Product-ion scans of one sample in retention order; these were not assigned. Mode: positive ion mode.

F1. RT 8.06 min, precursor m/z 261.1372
large [above 25% of base peak]: 90.9740, 193.0294, 217.1533, 220.1838, 242.0230

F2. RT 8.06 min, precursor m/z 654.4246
large [above 25% of base peak]: 337.1049
medium [5-25%]: 338.1071, 654.4240
small [below 5%]: 182.8939, 184.8945, 200.9488, 213.1531, 216.9218, 226.7394, 226.9532, 243.9399, 270.1089, 311.2965, 337.2831, 394.8841, 503.1110, 585.4065, 604.8123, 651.4492, 652.4419, 652.5005, 652.7200

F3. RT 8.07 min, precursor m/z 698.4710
large [above 25% of base peak]: 698.4721
medium [5-25%]: 115.0748, 117.0902, 157.1197, 175.1319, 186.1219, 226.9499, 273.1890, 302.2131, 337.0934, 430.9122, 447.2909, 561.3699, 695.4634, 696.4874
small [below 5%]: 99.0788, 184.8893, 215.1422, 220.1018, 313.1980, 331.2295, 505.3395, 530.8758, 563.3742, 670.0841, 695.5593, 695.9885, 696.9449

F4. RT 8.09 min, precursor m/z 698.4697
large [above 25% of base peak]: 698.4711
medium [5-25%]: 117.0899, 186.1193, 226.9487, 243.1619, 244.1642, 430.9004, 430.9210, 695.9902
small [below 5%]: 82.9242, 215.1351, 281.1801, 301.1940, 311.3022, 317.0347, 338.1219, 359.2083, 362.9203, 373.1992, 387.2459, 448.3104, 551.1849, 665.9360, 667.3812, 679.4655, 680.4104, 695.4706, 695.8964

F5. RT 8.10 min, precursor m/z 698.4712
large [above 25% of base peak]: 698.4702
small [below 5%]: 115.0737, 117.0908, 185.1210, 186.1324, 187.1270, 215.1435, 218.9196, 226.8686, 226.9524, 272.1743, 301.2031, 365.1270, 384.3277, 389.2516, 423.9193, 430.9012, 561.3737, 606.4523, 619.3646, 622.4208, 664.9368, 695.4523, 695.7718, 696.0025, 696.3773, 696.4979

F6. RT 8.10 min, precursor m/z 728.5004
large [above 25% of base peak]: 728.5016
medium [5-25%]: 105.0705, 121.1009, 124.9403, 152.0602, 322.8868, 360.1961, 457.1460, 488.6896, 623.3234, 683.9128, 693.4261, 698.9613, 699.4976, 724.9688, 725.4831, 725.8434, 726.0122
small [below 5%]: 90.9765, 216.9278, 256.9004, 302.7082, 305.1933, 460.2346, 487.3132, 491.4084, 521.3693, 712.3719

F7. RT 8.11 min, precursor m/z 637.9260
large [above 25% of base peak]: 87.0461, 99.0799, 145.0859, 200.1242, 226.9501, 229.1508, 316.2108, 325.2026, 329.2380, 330.2455, 386.8203, 635.4941, 636.0739, 636.4197
medium [5-25%]: 101.0990, 175.1476, 258.1602, 287.1891, 320.8620, 337.1006, 381.2839, 398.2269, 430.9088, 432.8676, 617.4046, 620.4821, 634.4312, 635.7529

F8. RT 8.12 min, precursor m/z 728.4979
large [above 25% of base peak]: 728.4985
medium [5-25%]: 184.8866, 724.6044, 724.9990, 725.6194, 726.0284
small [below 5%]: 157.1194, 295.1536, 302.2023, 324.0475, 331.2031, 340.7300, 365.1365, 499.3812, 505.3421, 661.4423, 691.4579, 707.4404, 711.0974, 718.5375, 721.5152, 724.4739, 725.4937, 725.8239, 726.4783, 726.5036

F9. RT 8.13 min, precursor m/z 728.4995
large [above 25% of base peak]: 728.4981
medium [5-25%]: 724.6083, 726.5174
small [below 5%]: 81.0315, 117.0876, 175.1387, 184.0701, 184.8890, 215.1426, 226.1515, 252.8736, 320.8632, 371.2401, 559.4017, 698.9713, 699.9689, 713.1955, 721.3015, 724.4669, 724.5023, 724.9748, 725.2599, 725.4020, 725.6292, 725.8210, 726.0240, 726.8021, 726.9039

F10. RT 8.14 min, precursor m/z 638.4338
large [above 25% of base peak]: 81.0333, 87.0441, 90.9750, 184.8864, 197.1090, 200.1185, 203.1377, 226.9529, 229.1469, 294.7721, 312.3038, 325.1928, 326.2011, 337.1058, 362.9132, 399.2272, 430.9154, 505.8464, 526.8617, 617.4027, 618.3949, 631.9483, 635.9474, 636.4116, 636.5510

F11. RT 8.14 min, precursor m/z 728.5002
large [above 25% of base peak]: 728.5011
medium [5-25%]: 726.0226
small [below 5%]: 117.0916, 175.1351, 184.8903, 215.1068, 215.1476, 226.9525, 245.1788, 252.8792, 313.1934, 365.1332, 445.2853, 470.8798, 592.8022, 685.4346, 717.5234, 724.4691, 724.6016, 724.9968, 725.4953, 725.6274, 725.9669, 726.5313

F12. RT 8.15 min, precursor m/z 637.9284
large [above 25% of base peak]: 87.0439, 158.9675, 200.1210, 203.1247, 226.9511, 322.8870, 325.1978, 337.1042, 362.9256, 430.9190, 635.3963, 635.4489, 637.9345
medium [5-25%]: 117.0782, 145.0853, 295.1601, 323.1415, 359.2247, 363.9252, 435.3007, 498.9044, 499.8671, 584.9676, 589.3786, 621.4252, 625.2232, 634.9327, 636.4252

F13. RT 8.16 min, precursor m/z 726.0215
large [above 25% of base peak]: 117.0924, 175.1316, 723.4083, 723.6033, 724.4836, 726.0206
medium [5-25%]: 81.0301, 95.0871, 184.8931, 186.1248, 233.1639, 244.1705, 273.1808, 337.3152, 593.3351, 619.3521, 718.5265, 723.4750, 723.5439, 724.2217

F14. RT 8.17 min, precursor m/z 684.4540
large [above 25% of base peak]: 684.4542
medium [5-25%]: 338.1060, 682.4797
small [below 5%]: 101.0960, 108.0838, 157.1018, 183.0973, 227.9318, 273.1912, 287.6830, 325.2820, 337.0818, 349.7924, 367.1413, 382.3815, 480.7457, 481.2591, 495.3185, 497.0735, 549.1456, 553.2764, 556.8447, 563.3951, 677.4369, 677.5657, 680.7202, 680.9390, 681.6525

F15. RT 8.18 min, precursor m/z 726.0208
large [above 25% of base peak]: 117.0926, 175.1328, 215.1416, 226.9508, 593.3312, 679.4725, 717.5025, 723.3892, 723.5973, 724.4774, 726.0283
medium [5-25%]: 178.1197, 184.8903, 244.1619, 320.8682, 331.2066, 337.1021, 346.7878, 365.1375, 563.3761, 681.6302, 718.0231, 722.1140, 722.4783, 723.4851, 724.4203

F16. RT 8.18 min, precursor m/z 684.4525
large [above 25% of base peak]: 684.4565
medium [5-25%]: 155.0688, 337.1057, 353.2831, 365.1369, 366.1421, 389.2548, 468.3952, 632.4410, 633.9337, 661.4474, 661.9670, 664.6115, 665.4503, 681.4326, 682.4701
small [below 5%]: 87.0392, 100.1124, 213.1012, 237.2226, 255.1734, 576.7885, 581.1520, 611.4263, 615.3464, 640.4116, 680.9553, 681.9545

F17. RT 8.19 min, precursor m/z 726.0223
large [above 25% of base peak]: 117.0920, 157.1024, 175.1359, 723.4526, 724.4690, 726.0267
medium [5-25%]: 99.0795, 233.1738, 234.1758, 256.1470, 337.0962, 371.2409, 448.2943, 505.3372, 619.3982, 676.1715, 679.4683, 684.7946, 718.0156, 723.5947

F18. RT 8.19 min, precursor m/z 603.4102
large [above 25% of base peak]: 603.4136
medium [5-25%]: 157.1210, 226.9503, 365.1402, 601.4631
small [below 5%]: 102.1009, 108.0864, 117.0903, 128.9510, 135.0063, 158.9638, 159.9647, 175.1304, 186.9148, 201.9570, 237.0391, 277.0404, 280.9856, 331.0050, 366.1476, 466.9794, 467.3456, 548.0622, 582.3903, 587.4164, 600.4285, 600.5879, 601.2147

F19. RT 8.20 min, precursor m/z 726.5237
large [above 25% of base peak]: 117.0905, 175.1349, 186.1228, 244.1677, 723.6070, 724.4669, 724.9834, 726.5271
medium [5-25%]: 99.0815, 166.1277, 215.1444, 226.9507, 233.1794, 255.1577, 273.1890, 302.2062, 331.2273, 389.2518, 398.2834, 447.2948, 505.3347, 621.4335, 691.1782, 717.5313, 718.0123, 722.5921, 723.3886

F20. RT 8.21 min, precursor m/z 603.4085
large [above 25% of base peak]: 601.3927, 603.4094
medium [5-25%]: 80.9475, 90.9767, 117.0906, 137.1074, 163.0370, 184.8918, 195.1073, 227.9620, 235.1368, 264.1815, 291.1503, 322.2248, 332.8955, 356.8842, 365.1418, 420.0215, 431.3464, 462.3586, 488.8264, 565.0342, 591.3857, 600.3865, 600.4411, 600.9131, 601.4670, 601.8605

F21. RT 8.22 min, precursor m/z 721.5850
large [above 25% of base peak]: 721.5912
medium [5-25%]: 81.0317, 99.0793, 101.0937, 117.0900, 157.1045, 175.1352, 186.1241, 206.1459, 215.1425, 226.9560, 244.1633, 252.8755, 273.1942, 313.1957, 314.2011, 360.7493, 362.9170, 389.2520, 429.3260, 447.2941, 563.3810, 621.4162, 679.4688, 680.4678, 684.4580, 718.4815, 718.5140

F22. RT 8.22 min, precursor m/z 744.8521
large [above 25% of base peak]: 81.0303, 184.8900, 563.3707, 744.8460
medium [5-25%]: 90.9749, 102.0683, 158.9662, 188.1081, 200.9507, 267.1749, 320.8623, 337.1120, 451.2701, 463.7810, 541.9002, 611.4196, 616.0164, 625.8996, 670.4388, 693.8667, 699.9751, 736.8827, 741.1049, 742.8369

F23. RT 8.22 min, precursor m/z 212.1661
large [above 25% of base peak]: 130.0863, 212.1641
medium [5-25%]: 124.1183, 149.0525, 170.1864

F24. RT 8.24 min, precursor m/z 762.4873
large [above 25% of base peak]: 728.5001, 728.9936, 729.5046
medium [5-25%]: 120.9654, 144.0890, 158.9671, 216.9209, 226.9569, 337.0985, 403.2407, 405.8370, 417.3502, 422.2465, 430.9148, 644.7698, 704.7573, 724.4720, 724.9666, 725.4136, 727.4915, 727.9723, 730.5084, 744.8539, 745.1661, 759.0295, 759.6538, 760.4830, 762.4850

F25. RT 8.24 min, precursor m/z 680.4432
large [above 25% of base peak]: 337.1046, 365.1363, 366.1352, 680.4417
medium [5-25%]: 200.9549, 226.9477, 243.1183, 275.1837, 298.6753, 338.1081, 631.3895, 660.4523, 677.4144, 677.9598, 678.4227
small [below 5%]: 128.9396, 173.0560, 215.1157, 239.1246, 244.9297, 320.8612, 381.3809, 410.8655, 420.9021, 510.8390, 540.7337, 551.4068, 621.4346

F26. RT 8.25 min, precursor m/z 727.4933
large [above 25% of base peak]: 724.9739, 727.4936
medium [5-25%]: 87.0438, 115.0741, 117.0903, 155.0674, 158.9657, 215.1445, 226.9506, 244.1656, 273.1875, 337.1041, 389.2614, 563.3788, 599.4317, 718.0200, 724.4130, 724.4715, 725.4722, 725.8375, 725.9651
small [below 5%]: 99.0853, 233.1745, 255.1597, 366.1430, 505.3294, 506.3584, 565.4014

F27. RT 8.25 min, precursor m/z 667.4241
large [above 25% of base peak]: 87.0406, 599.4268, 600.4342, 646.4386
medium [5-25%]: 90.9780, 119.0807, 168.9401, 171.0121, 173.0176, 183.1345, 226.9640, 240.9880, 264.9271, 298.9759, 306.8134, 365.1393, 371.2402, 428.2850, 525.3704, 573.1957, 591.3703, 621.4064, 622.4302, 641.0394, 646.9316, 664.4403, 665.4094, 665.4805

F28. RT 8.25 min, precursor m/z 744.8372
large [above 25% of base peak]: 742.4724, 744.8380
medium [5-25%]: 200.9491, 228.8145, 233.1204, 307.7039, 311.9693, 365.1418, 375.2053, 389.2552, 408.2687, 421.3378, 439.8159, 482.8620, 540.8988, 555.3351, 600.4537, 605.8347, 671.4301, 680.1747, 701.2722, 705.3395, 725.4920, 733.5242, 741.5356, 741.9948, 742.8599, 743.2374

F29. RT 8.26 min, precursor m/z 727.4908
large [above 25% of base peak]: 727.4894
medium [5-25%]: 117.0932, 226.9509, 724.4674, 724.9725, 725.0143, 725.4739, 725.8511
small [below 5%]: 81.0323, 99.0836, 157.1026, 175.1341, 184.8881, 222.1443, 244.1664, 264.1974, 302.7048, 371.2804, 387.2381, 505.3347, 563.3716, 599.4213, 600.4289, 677.6061, 679.4633, 717.4946, 721.1644, 725.4074

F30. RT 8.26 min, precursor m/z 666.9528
large [above 25% of base peak]: 87.0419, 90.9771, 226.9524, 261.1693, 599.4285, 600.4305, 621.4051, 646.4299, 666.9501
medium [5-25%]: 99.0802, 175.1320, 287.1951, 295.1898, 335.1958, 340.2164, 400.2252, 465.2202, 477.3795, 484.7223, 583.7789, 590.4108, 610.7684, 617.4094, 663.4236, 663.4855, 664.4431, 665.0006, 665.4482

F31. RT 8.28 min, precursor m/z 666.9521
large [above 25% of base peak]: 87.0436, 200.1181, 203.1217, 229.1391, 599.4252, 646.4280, 663.4600, 665.4163, 666.9521
medium [5-25%]: 140.0752, 158.9657, 226.9494, 242.8294, 287.2177, 287.6814, 311.3008, 365.1487, 487.3338, 552.7907, 582.4080, 600.0475, 617.9158, 622.4277, 623.4333, 636.9036, 646.3160, 661.4172, 665.3149

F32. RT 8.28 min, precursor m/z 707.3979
large [above 25% of base peak]: 184.8904, 365.1389, 669.4387, 669.9335, 704.4765, 707.3966
medium [5-25%]: 101.0939, 115.0730, 161.0615, 226.9491, 246.1501, 262.2026, 306.0565, 319.2289, 331.2180, 337.1069, 357.9082, 365.0944, 366.1420, 403.2140, 505.2844, 651.3463, 652.3231, 677.9011, 702.9348, 703.4869, 703.9636, 705.3655

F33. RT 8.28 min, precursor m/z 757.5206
large [above 25% of base peak]: 757.5244
medium [5-25%]: 158.9642, 190.0210, 216.9272, 233.0807, 348.7747, 358.9469, 365.1327, 366.1413, 371.2367, 377.2480, 488.8780, 727.4935, 729.0070, 754.0088, 754.5037, 755.0438, 755.2008, 755.5491, 755.9680
small [below 5%]: 117.0966, 162.9976, 229.9840, 331.2260, 347.1801, 373.2356, 389.1073, 688.7446

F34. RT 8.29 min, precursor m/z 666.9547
large [above 25% of base peak]: 87.0445, 226.9518, 599.4214, 646.4185, 665.4485, 666.9592
medium [5-25%]: 158.9615, 200.1189, 258.1624, 287.6906, 312.2956, 365.1385, 374.2752, 465.2162, 477.3701, 481.0622, 569.9130, 599.3394, 600.5867, 601.4768, 621.4235, 622.4326, 636.9295, 651.7039, 663.4637, 664.4388, 664.4721, 664.9299

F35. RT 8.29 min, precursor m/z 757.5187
large [above 25% of base peak]: 757.5175
medium [5-25%]: 365.1350, 366.1386, 755.0258
small [below 5%]: 215.1488, 216.9194, 226.9479, 229.1385, 231.7881, 233.1783, 252.8803, 302.7130, 337.1025, 346.7910, 354.8989, 367.1457, 487.3196, 488.8978, 546.3709, 679.4763, 690.1934, 709.9694, 721.4165, 727.4919, 734.4401, 755.5403, 755.6431, 756.0067

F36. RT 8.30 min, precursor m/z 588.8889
large [above 25% of base peak]: 588.8899
medium [5-25%]: 87.9752, 90.9654, 101.0966, 133.0841, 157.1257, 182.8937, 184.8856, 206.1373, 216.9318, 246.1279, 252.1662, 258.8838, 265.9700, 269.1371, 316.9909, 320.8640, 337.1049, 355.2127, 388.8450, 475.8502, 476.9166, 487.1329, 553.3629, 555.3611, 565.8870, 567.8810, 586.5098

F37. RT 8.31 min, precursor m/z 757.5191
large [above 25% of base peak]: 757.5200
medium [5-25%]: 365.1360, 366.1293, 755.0460
small [below 5%]: 81.0325, 99.0423, 118.0816, 158.9613, 163.1100, 175.9187, 176.1379, 226.9500, 243.1642, 255.1680, 284.9094, 331.2298, 371.1867, 429.2346, 513.3593, 563.3635, 691.4638, 704.6876, 704.9860, 720.4525, 746.5731, 753.5335, 755.3752, 755.5248

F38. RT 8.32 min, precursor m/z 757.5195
large [above 25% of base peak]: 757.5209
medium [5-25%]: 365.1375, 755.0484, 755.5583
small [below 5%]: 81.0708, 131.0703, 140.0822, 175.1312, 215.1462, 244.1648, 282.7092, 294.9436, 302.7161, 362.9282, 366.1350, 367.1363, 487.2513, 487.3259, 488.8714, 490.8920, 515.3254, 633.8561, 677.4529, 727.9974, 737.6498, 746.3582, 753.4980, 754.9576

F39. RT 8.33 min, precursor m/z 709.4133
large [above 25% of base peak]: 365.1357, 707.4017, 709.4091
medium [5-25%]: 87.0421, 99.0789, 108.0838, 115.0662, 185.0679, 186.9124, 203.1290, 216.9386, 242.8454, 268.9428, 294.9375, 337.1040, 366.1438, 455.7643, 488.8830, 550.8817, 595.2633, 619.4026, 653.3425, 690.4500, 691.4762, 706.4813, 706.9620, 707.4802, 707.6399

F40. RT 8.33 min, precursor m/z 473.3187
large [above 25% of base peak]: 200.9515, 249.0660, 305.1283, 361.1985, 417.2605, 473.3201
medium [5-25%]: 95.0714, 128.9554, 227.9484, 250.0683, 270.9612, 306.1302, 307.1414, 352.2096, 359.1712, 361.1453, 362.1990, 404.9651, 417.1968, 418.2524, 471.2455, 471.3028, 471.3351
small [below 5%]: 90.9779, 161.0491, 291.8714, 453.2731, 467.5421

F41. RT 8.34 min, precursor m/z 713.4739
large [above 25% of base peak]: 713.4787
medium [5-25%]: 710.4124, 710.4684, 710.9914
small [below 5%]: 97.1009, 163.8590, 164.0046, 175.1346, 186.1253, 216.9221, 229.1397, 233.1713, 258.1557, 287.1916, 310.0311, 403.0569, 413.2486, 419.0236, 534.3168, 547.9880, 583.3633, 658.9044, 690.4733, 690.9648, 691.9912, 709.9852, 711.4672, 711.6849

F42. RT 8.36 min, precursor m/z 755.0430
large [above 25% of base peak]: 117.0898, 226.9537, 331.2124, 365.1399, 447.2944, 505.3327, 563.3823, 679.4673, 755.0513
medium [5-25%]: 115.0779, 175.1214, 198.1223, 213.1110, 229.1395, 244.1616, 273.1857, 313.2044, 329.1936, 445.2784, 507.4331, 645.3849, 713.5645, 747.0267, 752.5076, 753.4976

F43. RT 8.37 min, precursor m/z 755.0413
large [above 25% of base peak]: 273.1904, 505.3290, 737.4927, 751.5215, 755.0422
medium [5-25%]: 81.0298, 99.0812, 117.0778, 158.9633, 175.1314, 233.1750, 302.7149, 331.1292, 337.1047, 365.1229, 389.2436, 447.2970, 563.3824, 619.3873, 621.4116, 747.0344, 747.5322

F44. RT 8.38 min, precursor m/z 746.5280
large [above 25% of base peak]: 117.0907, 175.1337, 186.1227, 215.1427, 244.1649, 331.2225, 389.2521, 744.8444
medium [5-25%]: 99.0782, 115.0750, 158.9609, 226.9487, 233.1763, 255.1544, 270.7174, 273.1887, 291.2153, 302.2133, 447.2897, 505.3354, 563.3743, 621.4225, 679.4500, 680.4691, 737.4964, 743.5258, 743.8590, 744.4957

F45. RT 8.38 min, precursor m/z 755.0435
large [above 25% of base peak]: 755.0427
medium [5-25%]: 117.0915, 175.1324, 186.1220, 215.1430, 226.9527, 233.1804, 273.1807, 337.1064, 365.1389, 372.2376, 389.2484, 429.2827, 445.2566, 447.2892, 503.3117, 505.3265, 561.3611, 563.3928, 621.4184, 622.4099, 661.4603, 719.4938, 738.4996, 747.0491, 753.5005

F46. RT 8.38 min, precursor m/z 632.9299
large [above 25% of base peak]: 226.9509, 632.9338
medium [5-25%]: 80.9477, 87.0408, 90.9767, 100.0820, 157.1264, 158.9630, 175.1295, 184.8875, 206.1411, 273.2063, 285.2075, 301.9709, 313.1938, 362.8884, 365.1220, 394.7703, 430.9145, 478.8034, 497.9403, 518.6261, 600.4108, 617.4716, 629.9491, 630.4426, 630.4817, 631.4182

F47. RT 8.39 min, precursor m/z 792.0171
large [above 25% of base peak]: 757.5212, 758.0217, 758.5385
medium [5-25%]: 226.9516, 287.6977, 464.6562, 489.8188, 720.9994, 746.9622, 756.5037, 758.9227, 759.0213, 759.0718, 776.7445, 788.5904, 790.4910
small [below 5%]: 216.9192, 254.8798, 290.2174, 303.9060, 610.7291, 660.7927, 747.4352, 757.1285, 759.5306, 788.7649, 788.9409, 789.4779

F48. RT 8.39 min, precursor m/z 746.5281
large [above 25% of base peak]: 117.0905, 186.1257, 244.1653, 744.8435
medium [5-25%]: 99.0806, 101.0958, 157.1209, 175.1346, 206.1380, 215.1452, 226.9496, 233.1712, 273.1825, 302.2119, 331.2297, 360.2467, 389.2520, 447.2931, 448.2995, 505.3242, 540.8851, 563.3766, 564.3945, 621.4147, 679.4659, 737.5004, 743.5314, 744.4901

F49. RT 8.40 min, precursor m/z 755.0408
large [above 25% of base peak]: 157.1035, 175.1318, 186.1181, 273.1827, 331.2185, 505.3365, 563.3780, 755.0443
medium [5-25%]: 99.0802, 101.0950, 117.0900, 139.0745, 157.1227, 244.1689, 255.1569, 365.1321, 371.2497, 389.2411, 447.2696, 448.2907, 503.3204, 564.3833, 603.3964, 622.4393, 679.4551, 737.5000, 746.5189, 747.0231

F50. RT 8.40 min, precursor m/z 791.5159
large [above 25% of base peak]: 757.5244, 758.0225, 758.5215
medium [5-25%]: 90.9769, 149.0980, 226.9515, 252.8750, 320.8665, 446.2307, 532.8806, 592.8018, 624.8429, 649.3246, 721.3657, 744.8462, 745.1696, 756.5115, 757.4384, 759.0239, 787.5342, 788.5341, 788.5794, 789.4797, 789.5325
small [below 5%]: 115.0785, 217.0598, 370.2877, 758.9111

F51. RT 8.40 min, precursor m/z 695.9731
large [above 25% of base peak]: 87.0450, 117.0923, 158.9640, 175.1355, 185.1161, 200.9503, 203.1240, 216.9204, 217.9193, 226.9514, 250.1706, 259.0691, 264.9375, 361.2047, 525.8264, 533.3345, 570.2932, 646.4486, 675.9460, 676.4351, 680.9584, 689.2113, 692.4595, 693.5151
medium [5-25%]: 243.9348, 388.8484, 646.9444, 652.9501

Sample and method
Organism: Homo sapiens
MS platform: maXis
Material: feces
Title: Danone fermentation study
